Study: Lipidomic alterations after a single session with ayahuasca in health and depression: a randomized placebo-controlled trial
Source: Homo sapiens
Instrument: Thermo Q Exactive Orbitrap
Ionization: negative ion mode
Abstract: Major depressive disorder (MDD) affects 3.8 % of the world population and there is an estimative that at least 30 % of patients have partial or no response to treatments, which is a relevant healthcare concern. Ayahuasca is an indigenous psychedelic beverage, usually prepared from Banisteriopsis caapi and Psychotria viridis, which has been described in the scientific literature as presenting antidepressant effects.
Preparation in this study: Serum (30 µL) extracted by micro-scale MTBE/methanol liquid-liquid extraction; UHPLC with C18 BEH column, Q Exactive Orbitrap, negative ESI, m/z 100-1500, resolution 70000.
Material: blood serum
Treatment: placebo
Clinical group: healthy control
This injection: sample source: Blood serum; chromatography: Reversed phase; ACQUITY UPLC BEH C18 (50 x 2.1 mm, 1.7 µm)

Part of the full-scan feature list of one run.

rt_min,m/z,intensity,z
7.92,597.256,1.4e5,-
7.92,186.114,1.2e5,-
7.92,227.129,1.1e5,-
7.94,465.043,1.5e5,-
7.94,141.092,1.3e5,-
7.94,568.226,1.2e5,-
7.94,173.118,1.1e5,-
7.94,549.260,9.9e4,-
7.94,131.061,9.3e4,-
7.94,249.150,8.8e4,-
7.94,213.015,8.6e4,-
7.95,467.286,2.5e5,-
7.95,293.891,2.2e5,-
7.95,624.236,2.1e5,-
7.95,470.261,1.4e5,-
7.95,375.203,1.1e5,-
7.96,271.228,1.5e5,-
7.96,341.196,1.2e5,-
7.96,217.108,1.1e5,-
7.96,457.245,9.4e4,-
7.96,149.061,9.2e4,-
7.97,431.228,1.2e5,-
7.97,173.046,1.2e5,-
7.97,285.026,1.1e5,-
7.97,926.610,8.7e4,-
7.98,357.192,1.2e5,-
7.98,396.146,9.4e4,-
7.98,301.166,8.4e4,-
7.98,127.997,8.3e4,-
8.00,300.263,1.7e5,-
8.00,625.237,1.6e5,-
8.00,116.929,1.5e5,-
8.00,327.181,1.5e5,-
8.00,442.866,1.2e5,-
8.00,544.232,9.3e4,-
8.00,229.108,9.3e4,-
8.01,134.865,1.4e5,-
8.01,327.254,1.1e5,-
8.01,419.229,9.9e4,-
8.01,343.176,8.9e4,-
8.01,452.073,8.9e4,-
8.01,361.187,8.4e4,-
8.02,168.030,1.1e5,-
8.02,313.238,8.5e4,-
8.03,257.240,1.3e5,-
8.03,475.254,8.0e4,-
8.05,245.103,1.2e5,-
8.05,588.307,1.0e5,-
8.05,221.067,9.6e4,-
8.06,141.022,2.9e5,-
8.06,202.030,2.0e5,-
8.06,685.600,1.3e5,-
8.06,461.240,1.1e5,-
8.06,348.876,9.9e4,-
8.06,169.123,9.0e4,-
8.07,239.129,1.2e5,-
8.07,173.046,1.1e5,-
8.07,184.098,8.0e4,-
8.08,532.287,1.4e5,-
8.08,113.061,1.3e5,-
8.08,127.076,1.2e5,-
8.08,437.025,1.1e5,-
8.08,661.550,1.0e5,-
8.08,359.208,8.6e4,-
8.08,131.061,8.3e4,-
8.10,357.192,1.6e5,-
8.10,390.295,9.2e4,-
8.11,141.011,3.0e5,-
8.11,331.140,2.0e5,-
8.11,285.207,1.6e5,-
8.11,298.247,1.1e5,-
8.12,253.217,2.6e5,-
8.12,418.914,1.6e5,-
8.12,201.077,1.4e5,-
8.12,430.835,9.2e4,-
8.12,251.148,8.4e4,-
8.12,149.009,8.1e4,-
8.13,548.258,3.9e5,1
8.13,300.081,1.6e5,-
8.13,271.119,1.6e5,-
8.13,116.080,1.3e5,-
8.13,517.302,1.2e5,-
8.13,341.270,1.0e5,-
8.13,423.260,9.3e4,-
8.14,474.853,1.7e5,-
8.14,141.062,1.5e5,-
8.16,299.150,1.8e5,-
8.16,259.155,1.5e5,-
8.16,465.566,1.3e5,-
8.16,165.041,9.8e4,-
8.17,659.550,3.9e5,-
8.17,789.613,1.6e5,-
8.17,116.921,1.5e5,-
8.17,327.254,1.3e5,-
8.17,154.998,1.3e5,-
8.17,213.113,1.1e5,-
8.17,598.220,1.1e5,-
8.18,465.041,3.3e5,-
8.18,465.582,2.3e5,-
8.18,487.209,1.8e5,-
8.18,140.973,1.8e5,-
8.18,569.223,1.4e5,-
8.18,532.287,1.4e5,-
8.18,337.311,1.4e5,-
8.18,561.451,1.3e5,-
8.18,397.332,1.3e5,-
8.18,472.288,1.3e5,-
8.18,122.033,1.2e5,-
8.18,341.197,9.7e4,-
8.19,842.592,3.4e5,1
8.19,563.275,2.2e5,-
8.19,511.330,1.6e5,-
8.19,234.976,1.6e5,-
8.19,301.129,1.4e5,-
8.19,641.261,1.4e5,-
8.19,216.004,1.3e5,-
8.19,640.266,1.3e5,-
8.19,213.015,1.1e5,-
8.20,141.012,2.4e5,-
8.20,336.910,1.8e5,-
8.20,586.334,1.5e5,-
8.20,471.262,1.2e5,-
8.20,371.170,1.0e5,-
8.20,468.552,9.1e4,-
8.22,379.252,2.8e5,-
8.22,199.134,1.8e5,-
8.22,126.987,1.2e5,-
8.23,857.519,4.0e5,1
8.23,126.905,1.9e5,-
8.23,446.261,1.7e5,-
8.23,375.203,1.4e5,-
8.23,113.061,1.3e5,-
8.23,345.155,1.2e5,-
8.23,333.156,9.8e4,-
8.23,245.103,9.4e4,-
8.24,300.081,1.6e5,-
8.24,693.247,1.5e5,-
8.24,479.287,1.4e5,-
8.24,431.030,1.4e5,-
8.24,517.280,1.3e5,-
8.24,279.039,1.2e5,-
8.24,393.171,1.2e5,-
8.24,408.286,1.1e5,-
8.25,465.032,2.7e5,-
8.25,351.221,2.6e5,-
8.25,775.613,1.9e5,-
8.25,855.592,1.4e5,-
8.25,387.272,1.3e5,-
8.25,599.215,1.2e5,-
8.25,283.192,1.0e5,-
8.26,440.250,1.5e5,-
8.26,697.326,1.4e5,-
8.26,158.989,1.3e5,-
8.26,215.165,9.3e4,-
8.28,833.519,3.7e5,1
8.28,434.933,1.3e5,-
8.28,229.108,1.2e5,-
8.28,299.186,1.2e5,-
8.28,276.943,1.1e5,-
8.29,588.307,2.1e5,-
8.29,199.045,2.1e5,-
8.29,243.124,2.1e5,-
8.29,412.896,1.7e5,-
8.29,287.045,1.4e5,-
8.29,252.979,1.3e5,-
8.30,215.010,2.7e5,-
8.30,548.314,1.9e5,-
8.30,224.993,1.4e5,-
8.30,173.118,1.3e5,-
8.30,633.495,1.2e5,-
8.30,691.338,1.2e5,-
8.31,141.022,3.4e5,-
8.31,141.011,3.3e5,-
8.31,157.051,1.2e5,-
8.31,173.082,1.2e5,-
8.31,245.997,1.2e5,-
8.33,327.181,2.0e5,-
8.33,565.268,1.9e5,-
8.33,159.976,1.5e5,-
8.33,387.275,1.2e5,-
8.33,243.160,1.1e5,-
8.34,463.329,1.8e5,-
8.34,621.299,1.4e5,-
8.34,298.247,1.3e5,-
8.34,229.144,1.3e5,-
8.35,529.269,1.7e5,-
8.35,264.946,1.6e5,-
8.36,224.023,1.5e5,-
8.36,291.008,1.3e5,-
8.36,301.166,1.1e5,-
8.37,465.033,3.3e5,-
8.37,433.316,1.7e5,-
8.37,227.129,1.4e5,-
8.37,640.265,1.3e5,-
8.39,357.192,2.0e5,-
8.39,137.025,1.8e5,-
8.39,543.321,1.6e5,-
8.39,387.203,1.6e5,-
8.39,466.434,1.6e5,-
8.39,201.077,1.5e5,-
8.39,371.170,1.5e5,-
8.39,259.155,1.4e5,-
8.39,495.318,1.3e5,-
8.40,567.225,3.0e5,-
8.40,846.617,2.6e5,-
8.40,271.228,1.9e5,-
8.40,336.910,1.7e5,-
8.40,765.287,1.4e5,-
8.40,503.286,1.2e5,-
8.40,390.914,1.2e5,-
8.40,216.004,1.1e5,-
8.41,407.265,3.4e5,-
8.41,466.337,3.3e5,-
8.41,271.119,2.2e5,-
8.41,377.004,2.2e5,-
8.41,180.067,2.0e5,-
8.41,537.488,1.9e5,-
8.41,624.235,1.7e5,-
8.41,162.020,1.5e5,-
8.41,818.591,1.4e5,-
8.41,323.221,1.3e5,-
8.41,255.124,1.3e5,-
8.42,597.218,3.1e5,-
8.42,330.893,2.1e5,-
8.42,267.233,2.1e5,-
8.42,775.612,2.0e5,1
8.42,168.020,1.4e5,-
8.42,209.004,1.2e5,-
8.42,366.270,1.1e5,-
8.43,391.305,3.2e5,-
8.43,112.982,1.6e5,-
8.43,375.166,1.5e5,-
8.43,581.479,1.2e5,-
8.43,249.150,1.2e5,-
8.43,255.949,1.0e5,-
8.45,465.581,3.8e5,-
8.45,506.243,3.6e5,-
8.45,663.527,2.3e5,-
8.45,697.326,2.0e5,-
8.45,146.969,1.7e5,-
8.45,245.103,1.3e5,-
8.46,479.224,4.4e5,1
8.46,503.213,3.6e5,-
8.46,687.572,2.7e5,-
8.46,227.165,2.1e5,-
8.46,299.187,1.3e5,-
8.47,549.294,2.0e5,-
8.47,314.980,1.5e5,-
8.47,312.299,1.4e5,-
8.47,201.019,9.8e4,-
8.48,840.576,3.4e5,-
8.48,200.174,2.1e5,-
8.48,465.234,2.0e5,-
8.48,392.905,1.3e5,-
8.49,542.300,3.4e5,-
8.49,466.265,2.6e5,-
8.49,816.576,2.0e5,-
8.49,270.252,1.7e5,-
8.49,625.236,1.6e5,-
8.49,568.362,1.5e5,-
8.49,431.228,1.5e5,-
8.49,118.918,1.3e5,-
8.49,685.600,1.2e5,-
8.49,141.053,1.2e5,-
8.49,418.914,1.1e5,-
8.51,202.030,3.4e5,-
8.51,465.244,2.8e5,-
8.51,315.145,2.6e5,-
8.51,257.240,2.0e5,-
8.51,113.061,1.9e5,-
8.51,532.287,1.8e5,-
8.51,345.156,1.7e5,-
8.51,495.346,1.7e5,-
8.51,565.380,1.5e5,-
8.51,509.334,1.5e5,-
8.52,417.341,3.5e5,-
8.52,141.012,3.1e5,-
8.52,364.985,1.3e5,-
8.53,465.412,2.0e5,-
8.53,473.282,1.9e5,-
8.53,203.029,1.5e5,-
8.53,408.287,1.4e5,-
8.53,341.196,1.4e5,-
8.54,365.032,1.8e5,-
8.54,360.017,1.4e5,-
8.55,391.316,4.0e5,-
8.55,423.384,3.3e5,-
8.55,687.542,1.7e5,-
8.55,367.261,1.7e5,-
8.55,257.103,1.6e5,-
8.55,224.993,1.5e5,-
8.55,280.236,1.4e5,-
8.55,168.030,1.3e5,-
8.57,141.011,2.9e5,-
8.57,793.567,2.3e5,-
8.57,671.296,2.0e5,-
8.57,257.140,1.9e5,-
8.57,243.160,1.8e5,-
8.57,168.020,1.6e5,-
8.57,549.295,1.4e5,-
8.57,276.943,1.4e5,-
8.57,326.315,1.2e5,-
8.58,101.061,2.2e5,-
8.58,302.999,1.8e5,-
8.58,393.267,1.8e5,-
8.58,448.292,1.5e5,-
8.58,387.330,1.5e5,-
8.58,126.987,1.4e5,-
8.59,463.293,2.6e5,-
8.59,228.045,2.5e5,-
8.59,118.969,2.4e5,-
8.59,660.554,2.2e5,-
8.59,183.033,1.8e5,-
8.59,159.975,1.7e5,-
8.59,378.059,1.4e5,-
8.60,141.023,4.0e5,-
8.60,366.270,2.2e5,-
8.60,314.980,2.0e5,-
8.60,215.129,1.8e5,-
8.60,127.040,1.4e5,-
8.60,245.997,1.2e5,-
8.61,285.207,2.4e5,-
8.61,517.280,1.9e5,-
8.61,412.896,1.8e5,-
8.61,914.558,1.7e5,-
8.61,387.203,1.7e5,-
8.61,393.171,1.6e5,-
8.61,301.165,1.5e5,-
8.61,203.029,1.5e5,-
8.61,194.989,1.2e5,-
8.61,363.202,1.1e5,-
8.63,663.529,2.1e5,-
8.63,588.307,1.9e5,-
8.63,239.129,1.9e5,-
8.63,415.233,1.5e5,-
8.63,248.080,1.5e5,-
8.63,448.997,1.4e5,-
8.63,592.321,1.4e5,-
8.64,521.277,3.7e5,-
8.64,387.026,3.1e5,-
8.64,414.887,2.4e5,-
8.64,241.145,2.1e5,-
8.64,300.262,2.0e5,-
8.64,112.002,1.3e5,-
8.65,465.583,3.3e5,-
8.65,717.461,2.5e5,-
8.65,401.219,2.0e5,-
8.65,359.171,1.8e5,-
8.65,561.325,1.3e5,-
8.66,407.293,2.5e5,-
8.66,345.155,2.0e5,-
8.66,173.045,1.6e5,-
8.66,303.182,1.3e5,-
8.67,855.592,3.5e5,-
8.67,421.309,3.2e5,-
8.67,909.550,2.7e5,-
8.67,300.081,1.9e5,-
8.67,140.973,1.6e5,-
8.67,217.090,1.2e5,-
8.69,835.535,3.5e5,-
8.69,287.045,2.1e5,-
8.69,633.494,1.9e5,-
8.69,465.235,1.7e5,-
8.69,364.986,1.6e5,-
8.69,413.221,1.5e5,-
8.69,356.965,1.4e5,-
8.70,509.351,3.7e5,-
8.70,297.280,3.6e5,-
8.70,100.934,2.9e5,-
8.70,373.186,2.3e5,-
8.70,418.914,1.7e5,-
8.70,118.918,1.5e5,-
8.70,224.023,1.4e5,-
8.71,187.098,2.4e5,-
8.71,485.213,2.0e5,-
8.71,327.180,2.0e5,-
8.71,203.029,1.9e5,-
8.71,270.252,1.5e5,-
8.72,492.247,3.7e5,-
8.72,525.309,3.6e5,-
8.72,547.295,3.4e5,-
8.72,463.329,3.1e5,-
8.72,285.271,2.9e5,-
8.72,621.208,2.6e5,-
8.72,853.535,2.2e5,-
8.72,116.579,1.9e5,-
8.72,411.348,1.9e5,-
8.72,282.252,1.4e5,-
8.72,467.232,1.4e5,-
8.73,693.247,4.1e5,1
8.73,548.314,2.7e5,-
8.73,446.261,2.5e5,-
8.73,801.262,2.4e5,-
8.73,199.098,2.0e5,-
8.73,437.025,1.9e5,-
8.73,581.516,1.7e5,-
8.73,123.902,1.5e5,-
8.73,347.171,1.4e5,-
8.73,803.263,1.3e5,-
8.73,141.063,1.0e5,-
